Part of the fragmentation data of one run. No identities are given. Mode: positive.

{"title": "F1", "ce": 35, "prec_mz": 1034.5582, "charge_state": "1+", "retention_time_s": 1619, "peaks": [[1017.730,0.02],[1016.466,1.00],[902.617,0.05],[884.429,0.01],[872.583,0.03],[740.575,0.01],[578.508,0.04],[560.386,0.02],[416.411,0.08],[398.418,0.04],[380.389,0.01]]}

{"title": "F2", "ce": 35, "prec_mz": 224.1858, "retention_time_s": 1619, "peaks": [[215.240,0.03],[210.037,0.03],[208.096,0.41],[207.080,1.00],[206.006,0.04],[204.080,0.01],[200.900,0.03],[198.231,0.03],[196.952,0.04],[193.130,0.02],[189.064,0.03],[187.939,0.02],[187.063,0.01],[182.875,0.38],[180.118,0.02],[179.036,0.02],[165.018,0.03],[161.067,0.01],[150.149,0.02],[141.124,0.01],[126.097,0.01]]}

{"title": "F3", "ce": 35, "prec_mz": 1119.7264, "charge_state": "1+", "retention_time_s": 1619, "peaks": [[1101.395,1.00],[1043.388,0.29],[956.964,0.11],[893.467,0.37],[791.956,0.20],[762.654,0.14],[632.406,0.20]]}

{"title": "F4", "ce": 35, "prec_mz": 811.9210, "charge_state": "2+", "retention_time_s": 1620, "peaks": [[1223.609,0.08],[1222.510,0.05],[1166.550,0.19],[1165.551,0.13],[1164.539,0.07],[1067.429,0.08],[1066.474,0.08],[1065.340,0.05],[802.602,0.05],[794.095,0.15],[789.548,0.07],[788.854,0.24],[738.510,0.06],[737.549,1.00],[736.903,0.70],[728.807,0.08],[723.184,0.16],[681.541,0.10],[680.847,0.43],[680.186,0.29],[666.841,0.14],[666.096,0.06]]}

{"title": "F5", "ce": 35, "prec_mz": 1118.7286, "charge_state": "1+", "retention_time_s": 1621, "peaks": [[1100.585,0.11],[1090.534,0.18],[1075.175,0.34],[1054.522,0.96],[974.970,0.12],[956.634,0.75],[845.132,0.25],[817.293,0.24],[809.634,0.23],[693.323,0.29],[680.137,0.30],[648.509,0.15],[614.554,0.10],[609.513,0.36],[477.513,1.00],[373.276,0.38]]}

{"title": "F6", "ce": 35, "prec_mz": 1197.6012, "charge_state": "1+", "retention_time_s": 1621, "peaks": [[1139.546,0.90],[1106.143,0.40],[1105.534,1.00],[1065.594,0.38]]}

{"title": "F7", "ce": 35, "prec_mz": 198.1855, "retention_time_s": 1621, "peaks": [[180.184,0.18],[157.166,0.02],[156.186,0.13],[139.059,0.07],[138.054,0.06],[136.157,0.01],[135.180,0.19],[128.100,0.19],[125.087,0.17],[114.147,0.29],[110.141,0.06],[107.134,0.56],[104.950,0.02],[97.032,1.00],[95.092,0.37],[93.096,0.48],[84.061,0.02],[83.076,0.90],[81.117,0.49],[71.105,0.12],[69.102,0.48],[67.059,0.11]]}

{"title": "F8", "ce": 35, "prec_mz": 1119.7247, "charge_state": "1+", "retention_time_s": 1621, "peaks": [[1069.348,0.27],[1035.873,0.17],[957.754,1.00],[890.244,0.30],[825.202,0.53],[796.571,0.57],[695.045,1.00],[608.960,0.18]]}

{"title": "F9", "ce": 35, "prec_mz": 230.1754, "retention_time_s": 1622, "peaks": [[212.163,1.00]]}

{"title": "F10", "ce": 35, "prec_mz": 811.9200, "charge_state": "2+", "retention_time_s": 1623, "peaks": [[1223.521,0.05],[1222.619,0.05],[1166.546,0.13],[1165.567,0.12],[1164.655,0.06],[1067.407,0.04],[1066.538,0.05],[995.660,0.04],[802.576,0.04],[794.172,0.10],[789.682,0.03],[788.849,0.17],[738.489,0.03],[737.484,1.00],[736.719,0.40],[728.624,0.05],[723.453,0.12],[722.705,0.07],[681.385,0.12],[680.614,0.58],[667.438,0.03],[666.582,0.15]]}

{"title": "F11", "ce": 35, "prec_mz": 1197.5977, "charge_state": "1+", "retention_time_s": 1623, "peaks": [[1179.722,1.00],[1128.061,0.34],[923.087,0.19],[873.290,0.29]]}

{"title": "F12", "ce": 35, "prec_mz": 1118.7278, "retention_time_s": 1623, "peaks": [[1100.873,1.00],[1058.586,0.29],[989.258,0.94],[828.720,0.71],[794.642,0.35],[775.709,0.16]]}

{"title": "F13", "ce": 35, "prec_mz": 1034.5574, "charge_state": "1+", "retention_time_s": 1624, "peaks": [[1017.623,0.02],[1016.488,1.00],[902.546,0.06],[884.362,0.01],[872.565,0.02],[578.331,0.04],[560.432,0.02],[416.314,0.07],[398.418,0.05]]}

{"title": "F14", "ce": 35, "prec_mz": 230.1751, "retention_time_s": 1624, "peaks": [[212.121,1.00]]}

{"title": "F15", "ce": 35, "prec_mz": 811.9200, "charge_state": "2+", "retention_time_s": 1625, "peaks": [[1223.503,0.05],[1222.536,0.03],[1166.570,0.13],[1165.586,0.10],[1164.505,0.04],[1067.399,0.05],[1066.434,0.03],[1065.416,0.03],[996.438,0.03],[995.426,0.03],[794.485,0.06],[793.807,0.05],[789.026,0.24],[737.929,0.17],[737.157,1.00],[728.514,0.06],[723.213,0.13],[680.981,0.34],[680.232,0.20],[671.987,0.02],[666.947,0.12],[666.119,0.05]]}

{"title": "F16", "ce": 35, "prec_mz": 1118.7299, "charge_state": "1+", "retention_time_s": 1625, "peaks": [[1100.279,0.25],[1090.626,0.37],[1081.301,1.00],[1068.336,0.31],[1059.325,0.12],[999.469,0.26],[920.430,0.36],[885.516,0.18],[883.987,0.28],[826.729,0.28],[795.532,0.12],[666.503,0.71],[553.578,0.27],[500.496,0.60]]}

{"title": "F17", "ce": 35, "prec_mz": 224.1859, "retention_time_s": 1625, "peaks": [[215.235,0.05],[209.993,0.12],[208.082,0.70],[207.132,1.00],[206.177,0.09],[200.888,0.03],[197.867,0.01],[196.996,0.03],[196.114,0.05],[189.870,0.05],[189.068,0.03],[182.979,0.66],[180.922,0.02],[180.049,0.01],[179.174,0.01],[178.117,0.04],[165.067,0.01],[161.124,0.05],[160.045,0.01],[158.905,0.03],[153.192,0.02],[121.007,0.01]]}

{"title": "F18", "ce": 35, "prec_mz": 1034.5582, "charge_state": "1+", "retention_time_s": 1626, "peaks": [[1018.471,0.03],[1017.488,1.00],[903.546,0.04],[873.485,0.03],[579.503,0.04],[578.516,0.02],[560.442,0.01],[417.368,0.04],[416.319,0.03],[398.447,0.02]]}

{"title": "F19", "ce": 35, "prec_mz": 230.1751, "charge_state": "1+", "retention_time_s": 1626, "peaks": [[212.158,1.00]]}

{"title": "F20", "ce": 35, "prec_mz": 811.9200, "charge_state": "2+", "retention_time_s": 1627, "peaks": [[1223.531,0.07],[1222.594,0.06],[1167.547,0.04],[1166.576,0.14],[1165.622,0.17],[1164.544,0.07],[1067.520,0.07],[1066.450,0.06],[802.649,0.07],[794.064,0.11],[788.884,0.20],[737.938,0.25],[737.273,1.00],[736.233,0.10],[728.653,0.07],[723.523,0.15],[722.630,0.07],[681.428,0.10],[680.653,0.45],[679.966,0.13],[667.055,0.12],[666.197,0.08]]}

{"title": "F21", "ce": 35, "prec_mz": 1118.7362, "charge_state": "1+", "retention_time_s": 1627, "peaks": [[1101.558,0.33],[1037.425,0.50],[1027.763,0.27],[938.337,0.55],[893.271,0.31],[861.393,0.34],[808.867,0.63],[763.309,1.00],[418.043,0.48]]}

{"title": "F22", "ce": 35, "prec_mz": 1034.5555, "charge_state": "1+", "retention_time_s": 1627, "peaks": [[1017.467,0.03],[1016.475,1.00],[902.431,0.05],[884.393,0.02],[872.567,0.03],[578.385,0.06],[560.437,0.02],[416.360,0.07],[398.485,0.05],[380.344,0.01]]}

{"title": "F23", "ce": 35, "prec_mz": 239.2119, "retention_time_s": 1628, "peaks": [[230.098,0.11],[223.204,0.04],[221.151,1.00],[212.195,0.21],[204.054,0.04],[203.053,0.27],[197.974,0.25],[197.220,0.12],[193.206,0.25],[179.026,0.11],[177.033,0.05],[175.030,0.11],[173.835,0.04],[168.095,0.04],[166.973,0.17],[163.196,0.03],[161.186,0.03],[145.177,0.04],[137.018,0.05],[133.010,0.28],[109.101,0.03],[77.055,0.04]]}

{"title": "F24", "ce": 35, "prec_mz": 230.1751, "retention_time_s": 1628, "peaks": [[212.165,1.00]]}

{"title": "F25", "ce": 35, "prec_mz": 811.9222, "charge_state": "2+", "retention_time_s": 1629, "peaks": [[1223.536,0.08],[1166.574,0.17],[1165.712,0.12],[1164.859,0.08],[1067.464,0.08],[1066.497,0.06],[802.612,0.07],[794.485,0.07],[793.717,0.06],[789.637,0.07],[788.859,0.24],[737.970,0.29],[737.333,1.00],[736.642,0.37],[729.029,0.06],[728.169,0.08],[723.499,0.17],[722.746,0.09],[680.942,0.47],[680.204,0.33],[666.875,0.11],[666.044,0.07]]}

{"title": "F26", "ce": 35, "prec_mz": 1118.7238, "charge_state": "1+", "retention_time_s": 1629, "peaks": [[1100.611,0.70],[1068.160,0.71],[1020.337,0.37],[1005.510,0.78],[947.168,1.00],[622.612,0.26],[503.606,0.59]]}

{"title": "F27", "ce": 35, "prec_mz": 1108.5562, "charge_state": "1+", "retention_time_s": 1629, "peaks": [[1090.331,0.22],[1050.655,0.05],[1049.563,0.02],[1048.499,0.47],[1047.856,0.05],[1030.645,0.04],[976.430,1.00],[958.451,0.13],[946.516,0.18],[916.438,0.23],[898.604,0.05],[814.409,0.08],[796.469,0.03],[754.254,0.11],[709.780,0.02],[652.274,0.25],[592.474,0.05],[490.340,0.08],[472.439,0.05],[454.403,0.02],[430.321,0.12],[412.493,0.06]]}

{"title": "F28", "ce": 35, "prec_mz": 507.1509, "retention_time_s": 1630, "peaks": [[345.160,1.00]]}

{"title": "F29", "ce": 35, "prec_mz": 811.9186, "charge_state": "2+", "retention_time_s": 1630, "peaks": [[1223.530,0.08],[1222.673,0.07],[1166.532,0.19],[1165.520,0.15],[1164.486,0.08],[1067.460,0.06],[1066.433,0.06],[802.705,0.05],[794.520,0.09],[793.779,0.07],[788.938,0.30],[738.020,0.30],[737.320,1.00],[736.657,0.34],[728.338,0.06],[724.031,0.05],[723.376,0.13],[722.649,0.06],[681.383,0.13],[680.611,0.75],[667.058,0.16],[666.080,0.08]]}

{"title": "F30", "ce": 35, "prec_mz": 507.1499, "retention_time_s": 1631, "peaks": [[345.120,1.00]]}

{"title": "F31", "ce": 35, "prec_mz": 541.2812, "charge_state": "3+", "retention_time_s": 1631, "peaks": [[737.386,0.04],[736.519,1.00],[680.107,0.05],[626.412,0.01],[583.303,0.01],[525.676,0.07],[509.697,0.09],[497.973,0.04],[491.381,0.12],[482.135,0.02],[456.270,0.01]]}

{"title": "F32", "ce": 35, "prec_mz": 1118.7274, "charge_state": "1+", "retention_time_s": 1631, "peaks": [[1086.831,0.43],[1082.512,0.15],[1059.635,1.00],[1050.415,0.14],[1002.663,0.79],[872.475,0.26],[822.431,0.27],[794.441,0.21],[758.144,0.31],[709.264,0.69],[552.407,0.10]]}

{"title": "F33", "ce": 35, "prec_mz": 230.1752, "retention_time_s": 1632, "peaks": [[212.141,1.00],[202.085,0.03],[184.057,0.03],[168.007,0.03],[158.049,0.02]]}

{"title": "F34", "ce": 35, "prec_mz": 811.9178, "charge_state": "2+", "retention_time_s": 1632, "peaks": [[1223.522,0.04],[1222.606,0.03],[1167.513,0.03],[1166.461,0.10],[1165.602,0.07],[1164.676,0.04],[1067.484,0.04],[1066.432,0.04],[1065.451,0.03],[996.520,0.02],[794.509,0.07],[793.619,0.02],[788.938,0.23],[738.493,0.03],[737.291,1.00],[728.904,0.03],[723.465,0.09],[722.803,0.03],[680.961,0.38],[680.182,0.19],[666.898,0.08],[666.203,0.04]]}

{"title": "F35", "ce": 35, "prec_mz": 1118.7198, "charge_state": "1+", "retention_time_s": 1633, "peaks": [[1100.757,0.26],[987.270,0.18],[944.139,0.58],[920.326,0.38],[782.613,1.00],[714.093,0.82],[682.536,0.24],[629.365,0.61],[624.376,0.36]]}

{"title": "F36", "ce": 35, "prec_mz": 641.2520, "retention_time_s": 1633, "peaks": [[623.756,0.02],[623.076,1.00],[614.322,0.03],[613.197,0.26],[609.228,0.05],[597.278,0.06],[544.886,0.03],[508.063,0.01],[504.060,0.02],[479.357,0.05],[469.342,0.01],[466.500,0.02],[465.822,0.02],[460.069,0.02],[448.153,0.05],[429.331,0.19],[397.251,0.06],[337.195,0.01],[292.281,0.02],[260.221,0.02],[247.160,0.02],[195.090,0.02]]}

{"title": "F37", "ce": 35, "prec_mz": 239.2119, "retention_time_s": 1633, "peaks": [[232.127,0.12],[224.137,0.11],[221.282,0.83],[212.206,1.00],[211.158,0.31],[204.170,0.14],[203.076,0.45],[201.214,0.24],[195.099,0.21],[192.785,0.04],[180.883,0.11],[176.103,0.12],[174.918,0.16],[170.991,0.05],[168.822,0.16],[161.113,0.09],[147.033,0.07],[137.172,0.12],[128.005,0.13],[109.073,0.10],[99.124,0.04],[87.008,0.12]]}

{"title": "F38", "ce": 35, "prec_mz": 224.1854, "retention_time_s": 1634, "peaks": [[210.011,0.01],[208.076,0.74],[207.161,1.00],[206.181,0.14],[200.999,0.02],[198.985,0.02],[197.133,0.04],[196.235,0.06],[189.944,0.04],[188.931,0.05],[188.087,0.03],[187.126,0.02],[182.957,0.33],[166.145,0.02],[164.033,0.01],[160.963,0.02],[159.043,0.04],[152.162,0.03],[122.157,0.02],[108.876,0.01],[97.931,0.01],[86.953,0.01]]}

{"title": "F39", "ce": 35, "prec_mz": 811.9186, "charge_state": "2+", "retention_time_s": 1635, "peaks": [[1223.533,0.06],[1222.586,0.05],[1166.538,0.11],[1165.576,0.10],[1164.448,0.05],[1067.401,0.06],[1066.406,0.04],[996.505,0.03],[802.655,0.04],[794.259,0.10],[789.514,0.04],[788.844,0.20],[737.485,1.00],[736.762,0.34],[728.628,0.07],[723.567,0.13],[722.723,0.05],[681.453,0.10],[680.829,0.32],[680.191,0.21],[667.435,0.03],[666.737,0.09]]}

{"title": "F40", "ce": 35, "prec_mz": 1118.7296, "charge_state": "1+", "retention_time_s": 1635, "peaks": [[1100.828,0.23],[1091.722,0.41],[1090.971,0.12],[1072.241,0.12],[956.610,0.31],[924.206,0.26],[896.168,1.00],[894.509,0.28],[827.309,0.12],[571.036,0.46],[510.143,0.51]]}

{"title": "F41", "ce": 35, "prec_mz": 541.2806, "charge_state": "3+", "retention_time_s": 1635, "peaks": [[808.399,0.01],[737.414,0.03],[736.493,1.00],[727.974,0.01],[680.089,0.03],[626.229,0.02],[582.827,0.02],[525.589,0.08],[509.674,0.11],[497.830,0.03],[491.335,0.13],[482.020,0.03]]}

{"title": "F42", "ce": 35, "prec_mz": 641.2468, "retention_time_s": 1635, "peaks": [[623.213,1.00],[614.367,0.05],[613.337,0.43],[609.124,0.21],[607.201,0.02],[597.228,0.12],[581.414,0.03],[544.889,0.04],[521.484,0.06],[479.354,0.10],[469.094,0.02],[466.198,0.03],[461.343,0.02],[448.264,0.09],[436.453,0.04],[429.322,0.56],[415.376,0.03],[397.152,0.16],[365.196,0.02],[292.120,0.03],[260.167,0.04],[195.021,0.06]]}

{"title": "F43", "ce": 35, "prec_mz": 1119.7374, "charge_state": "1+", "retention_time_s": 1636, "peaks": [[1101.553,1.00],[1008.073,0.35],[975.518,0.36],[956.289,0.13],[941.957,0.19],[853.371,0.54],[822.982,0.29],[802.611,0.49],[787.441,0.09],[776.998,0.28],[767.312,0.74],[640.120,0.08],[404.712,0.08]]}

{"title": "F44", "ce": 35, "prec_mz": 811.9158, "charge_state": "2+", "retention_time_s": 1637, "peaks": [[1223.550,0.08],[1222.526,0.05],[1167.444,0.05],[1166.479,0.15],[1165.558,0.10],[1164.469,0.04],[1067.444,0.06],[1066.370,0.06],[995.379,0.03],[794.294,0.11],[788.950,0.23],[738.461,0.04],[737.447,1.00],[736.674,0.31],[728.179,0.04],[723.538,0.14],[722.739,0.07],[681.869,0.04],[681.015,0.33],[680.377,0.35],[667.014,0.11],[666.245,0.08]]}

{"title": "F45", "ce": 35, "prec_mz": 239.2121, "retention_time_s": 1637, "peaks": [[227.895,0.02],[222.036,0.03],[221.065,0.17],[212.069,1.00],[207.979,0.03],[203.136,0.02],[201.168,0.02],[195.201,0.02],[193.197,0.04],[178.936,0.02],[177.166,0.02],[168.160,0.05],[162.150,0.02],[159.099,0.02],[154.943,0.02],[153.130,0.02],[151.178,0.02],[150.118,0.01],[141.057,0.03],[133.148,0.06],[128.060,0.15],[110.148,0.03]]}

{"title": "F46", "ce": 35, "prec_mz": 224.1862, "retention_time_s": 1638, "peaks": [[214.999,0.02],[209.854,0.02],[208.098,0.77],[207.015,1.00],[200.849,0.05],[197.114,0.03],[194.111,0.01],[189.112,0.01],[188.036,0.04],[187.093,0.01],[182.989,0.31],[179.871,0.04],[178.214,0.03],[168.203,0.07],[161.162,0.07],[160.003,0.01],[151.081,0.01],[150.168,0.01]]}

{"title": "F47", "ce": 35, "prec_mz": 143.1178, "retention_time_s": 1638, "peaks": [[134.026,0.02],[130.882,0.01],[128.143,0.02],[125.126,1.00],[115.082,0.04],[102.093,0.22],[99.122,0.02],[83.083,0.05],[57.060,0.01],[54.906,0.01]]}

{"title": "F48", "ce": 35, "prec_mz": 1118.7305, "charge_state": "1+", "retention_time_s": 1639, "peaks": [[1056.284,0.15],[1037.528,0.59],[988.502,0.27],[938.266,0.17],[919.395,0.23],[893.625,0.30],[892.599,0.19],[809.326,0.36],[755.633,0.62],[744.504,0.17],[700.302,0.14],[691.583,1.00],[599.927,0.11]]}

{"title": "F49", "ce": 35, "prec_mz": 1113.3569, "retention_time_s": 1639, "peaks": [[1094.629,1.00],[1061.183,0.38],[1038.628,0.38],[1009.514,0.32],[934.602,0.25],[928.309,0.38],[841.560,0.32],[840.911,0.77],[831.749,0.28],[814.551,0.30],[790.467,0.77],[757.951,0.77],[749.445,0.39],[740.711,0.68],[731.909,0.35],[694.022,0.59],[691.829,0.33],[691.224,0.26],[684.527,0.35],[634.957,0.55],[626.110,0.28],[570.313,0.39]]}

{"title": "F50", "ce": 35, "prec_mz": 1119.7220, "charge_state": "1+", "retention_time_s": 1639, "peaks": [[1104.167,0.52],[1101.631,0.17],[1069.626,0.40],[939.245,0.20],[907.252,0.11],[896.853,0.33],[885.521,1.00],[822.216,0.42],[779.374,0.14],[733.963,0.15],[732.433,0.21],[525.282,0.42],[412.495,0.39]]}

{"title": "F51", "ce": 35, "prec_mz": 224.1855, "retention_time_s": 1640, "peaks": [[215.193,0.02],[210.092,0.02],[208.087,0.63],[207.186,1.00],[206.159,0.12],[198.955,0.01],[197.065,0.05],[196.190,0.03],[194.215,0.03],[186.939,0.02],[183.038,0.43],[178.100,0.01],[164.093,0.02],[161.181,0.02],[159.097,0.03],[154.173,0.04]]}

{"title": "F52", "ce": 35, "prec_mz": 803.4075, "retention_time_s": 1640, "peaks": [[800.494,0.08],[788.892,0.18],[786.723,0.06],[785.167,0.38],[780.766,0.07],[775.369,0.07],[767.312,0.08],[737.274,1.00],[729.566,0.56],[725.423,0.16],[722.776,0.07],[720.955,0.08],[717.919,0.08],[680.885,0.57],[680.229,0.15],[677.822,0.28],[672.987,0.41],[658.019,0.11],[640.946,0.12],[627.224,0.07],[555.199,0.07],[538.366,0.14]]}

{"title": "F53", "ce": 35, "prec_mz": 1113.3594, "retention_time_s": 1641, "peaks": [[1094.590,0.29],[1045.310,0.23],[1009.866,0.22],[984.541,0.25],[840.900,0.39],[831.909,0.44],[812.105,0.20],[790.497,0.42],[784.355,0.19],[758.575,0.23],[757.754,0.27],[741.068,0.34],[694.675,0.17],[693.856,0.63],[691.369,1.00],[671.232,0.17],[634.808,0.18],[627.171,0.19],[625.841,0.27],[620.489,0.20],[570.465,0.20],[513.613,0.17]]}

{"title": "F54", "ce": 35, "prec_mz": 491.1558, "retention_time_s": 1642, "peaks": [[473.308,0.06],[429.976,0.02],[417.302,0.01],[329.151,1.00],[209.158,0.03]]}

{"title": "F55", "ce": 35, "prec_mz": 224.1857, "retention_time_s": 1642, "peaks": [[211.201,0.03],[210.090,0.10],[208.054,0.59],[207.207,1.00],[206.150,0.27],[201.001,0.04],[199.993,0.03],[198.876,0.06],[196.920,0.10],[196.246,0.02],[189.900,0.02],[188.935,0.04],[188.106,0.03],[182.972,0.35],[182.132,0.07],[180.067,0.01],[178.002,0.03],[175.119,0.02],[160.970,0.02],[160.174,0.02],[153.027,0.03],[128.097,0.02]]}

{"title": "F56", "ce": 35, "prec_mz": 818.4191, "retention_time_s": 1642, "peaks": [[808.400,0.07],[801.484,0.12],[800.727,0.10],[795.515,0.09],[786.568,1.00],[778.008,0.56],[744.905,0.06],[744.125,0.14],[736.419,0.72],[730.643,0.05],[722.450,0.13],[688.521,0.05],[687.871,0.06],[680.045,0.56],[673.636,0.04],[666.499,0.04],[665.716,0.13],[642.323,0.04],[571.391,0.07],[472.253,0.08],[455.277,0.05],[308.262,0.05]]}

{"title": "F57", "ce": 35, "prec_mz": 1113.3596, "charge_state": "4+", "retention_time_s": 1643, "peaks": [[1591.919,0.11],[1591.255,0.13],[1535.035,0.22],[1531.976,0.23],[1485.808,0.30],[1485.029,0.44],[1468.337,0.27],[1436.054,0.39],[1435.404,0.23],[1385.697,0.54],[1384.909,1.00],[1244.921,0.16],[1094.884,0.11],[1009.881,0.11],[840.803,0.17],[790.714,0.11],[784.649,0.10],[758.238,0.22],[741.402,0.17],[693.933,0.19],[691.347,0.30],[634.987,0.17]]}

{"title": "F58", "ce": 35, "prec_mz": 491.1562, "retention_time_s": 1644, "peaks": [[473.233,0.04],[430.025,0.01],[329.106,1.00],[209.100,0.04]]}

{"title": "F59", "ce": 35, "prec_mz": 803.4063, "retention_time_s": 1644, "peaks": [[794.411,0.12],[788.908,0.32],[785.211,0.30],[781.174,0.20],[779.863,0.13],[771.635,0.20],[767.210,0.40],[764.997,0.16],[738.805,0.18],[737.507,0.77],[736.355,0.25],[730.383,0.11],[729.557,1.00],[721.757,0.12],[721.112,0.42],[715.539,0.15],[680.536,0.15],[673.288,0.82],[672.021,0.11],[556.037,0.12],[553.508,0.14],[290.101,0.10]]}

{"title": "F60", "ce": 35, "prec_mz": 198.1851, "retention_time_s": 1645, "peaks": [[180.143,0.17],[163.198,0.23],[140.173,0.01],[135.110,0.16],[133.123,0.01],[125.129,0.21],[121.109,0.50],[114.080,0.35],[109.118,0.11],[105.072,0.01],[99.040,0.03],[98.044,0.02],[97.112,1.00],[95.081,0.56],[93.120,0.47],[86.081,0.12],[84.041,0.03],[81.104,0.53],[72.064,0.21],[71.068,0.08]]}

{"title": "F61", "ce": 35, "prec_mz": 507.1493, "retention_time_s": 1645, "peaks": [[345.140,1.00]]}

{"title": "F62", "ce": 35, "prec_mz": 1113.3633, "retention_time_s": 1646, "peaks": [[1075.345,0.25],[1054.820,0.17],[1045.090,0.21],[1042.646,0.18],[981.350,0.34],[980.525,0.16],[841.240,0.67],[832.676,0.26],[822.481,0.26],[791.505,0.15],[790.247,0.22],[776.755,0.17],[776.036,0.17],[758.722,0.18],[757.816,1.00],[740.803,0.28],[694.220,0.29],[691.075,0.21],[684.314,0.27],[634.672,0.39],[626.709,0.21],[591.770,0.16]]}

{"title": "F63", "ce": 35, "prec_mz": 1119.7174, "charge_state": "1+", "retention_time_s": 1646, "peaks": [[1066.039,0.61],[989.974,0.88],[936.358,0.27],[869.837,1.00],[749.519,0.64],[729.235,0.13],[704.504,0.66],[703.760,0.25],[635.341,0.80],[633.341,0.23]]}

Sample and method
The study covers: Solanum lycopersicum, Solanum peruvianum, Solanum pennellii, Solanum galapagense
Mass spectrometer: LTQ-FT (Thermo Fisher Scientific)
Sample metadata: organism: Solanum pennellii; tissue: fruit; cultivar: LA0716
Data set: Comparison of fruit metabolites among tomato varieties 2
